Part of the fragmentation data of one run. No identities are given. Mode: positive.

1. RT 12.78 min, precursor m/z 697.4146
(97.1015 5); (121.0650 5); (135.0620 9); (173.0564 6); (184.0728 13)
(223.0674 8); (239.1220 5); (270.9741 5); (299.0600 7); (313.3143 5)
(326.1765 5); (415.0315 4); (420.9667 4); (431.0843 4); (447.2250 5)
(487.3708 5); (503.1066 8); (640.5110 6); (683.5328 5); (694.6123 6)
(695.3574 5); (697.4151 100)

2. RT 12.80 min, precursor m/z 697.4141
(90.9799 6); (132.0272 6); (149.0444 7); (155.0733 5); (184.0703 5)
(190.8999 5); (223.0557 5); (227.0238 7); (228.0926 7); (271.1166 7)
(271.1590 5); (281.0593 7); (285.0145 8); (299.0634 11); (331.1311 6)
(373.0899 5); (402.9694 5); (431.0034 5); (456.0195 5); (506.3310 5)
(638.6907 5); (697.4137 100)

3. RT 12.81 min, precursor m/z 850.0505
(158.8956 7); (161.1304 7); (184.0736 100); (221.1083 5); (225.0401 6)
(243.9382 6); (244.9201 6); (269.0147 6); (270.9182 5); (285.0077 7)
(300.0653 8); (357.9519 5); (371.0961 10); (409.1381 5); (503.1068 5)
(675.9775 11); (789.6422 5); (807.9993 45); (808.9954 9); (847.5493 6)
(847.6702 10); (850.0435 11)

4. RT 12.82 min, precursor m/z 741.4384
(149.0479 10); (163.0572 9); (167.0571 7); (184.0724 100); (189.0987 7)
(207.1027 7); (225.0445 11); (271.1476 9); (281.0460 8); (285.0091 25)
(299.0620 42); (341.0146 7); (344.9786 10); (355.0746 12); (356.0683 19)
(359.0312 7); (371.1031 7); (459.2453 7); (460.9588 7); (503.1115 10)
(738.1819 7); (741.4445 79)

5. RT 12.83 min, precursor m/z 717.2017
(104.1092 5); (133.0870 4); (157.1125 5); (161.0963 7); (175.1440 5)
(184.0728 17); (283.0435 4); (283.1487 7); (299.0633 7); (337.2292 5)
(355.0606 6); (442.0715 4); (465.3378 4); (561.1271 6); (655.5679 6)
(697.1760 4); (705.8092 4); (706.4496 5); (714.4682 4); (715.2073 5)
(715.2905 5); (717.2000 100)

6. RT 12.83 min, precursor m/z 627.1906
(87.0622 5); (123.1132 5); (133.0557 6); (135.0611 12); (153.0497 7)
(297.0789 5); (298.0760 5); (323.1755 5); (355.0675 6); (379.2344 6)
(384.9570 6); (402.6568 5); (402.9677 8); (403.9617 6); (419.0027 7)
(439.9984 5); (551.0718 13); (624.0291 6); (625.2997 7); (625.3536 13)
(625.4051 6); (627.1907 100)

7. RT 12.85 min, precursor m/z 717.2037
(121.0287 2); (125.0013 2); (177.1164 2); (183.0583 2); (184.0747 13)
(194.0891 3); (225.0479 2); (282.2801 4); (300.0530 2); (361.0245 2)
(371.1173 2); (516.4788 2); (537.0205 2); (559.1208 3); (577.0391 2)
(577.5305 2); (654.3967 2); (677.6558 2); (714.5523 2); (715.3360 4)
(715.5359 5); (717.2057 100)

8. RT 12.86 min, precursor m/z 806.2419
(86.0976 4); (124.9997 9); (146.9853 5); (184.0736 100); (223.0653 5)
(285.0117 7); (286.0119 4); (299.0634 6); (355.0680 15); (356.0740 9)
(371.1025 17); (372.1057 6); (429.0937 4); (445.1247 5); (446.1238 4)

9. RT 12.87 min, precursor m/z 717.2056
(89.0646 4); (99.1136 4); (184.0717 24); (239.0941 4); (240.0950 5)
(282.2811 4); (295.1094 5); (299.0621 9); (327.2701 5); (362.9865 5)
(384.7335 4); (421.0493 4); (429.3676 5); (475.0100 6); (543.1340 5)
(548.4240 5); (577.5430 5); (675.1441 4); (697.0826 6); (714.5451 8)
(715.5838 6); (717.2021 100)

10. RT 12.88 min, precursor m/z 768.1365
(125.0004 9); (149.0466 5); (184.0731 100); (299.0643 6); (768.1383 28)

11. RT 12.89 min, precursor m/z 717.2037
(115.0518 5); (123.0797 5); (124.9973 5); (138.0970 5); (162.9061 6)
(184.0732 43); (186.0787 5); (254.1973 6); (266.9959 10); (381.2991 6)
(403.1950 6); (427.9153 6); (524.3187 6); (543.1021 5); (551.2541 9)
(575.5127 5); (576.4847 5); (629.1334 5); (697.5521 7); (704.8280 6)
(715.2610 8); (717.1946 100)

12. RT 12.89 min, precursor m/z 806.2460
(86.0963 5); (124.9985 9); (146.9831 8); (149.0443 5); (184.0733 100)
(185.0765 7); (300.0596 4); (371.1008 4)

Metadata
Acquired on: maXis 4G
Run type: blank
Dataset: Nobel twin study blood plasma
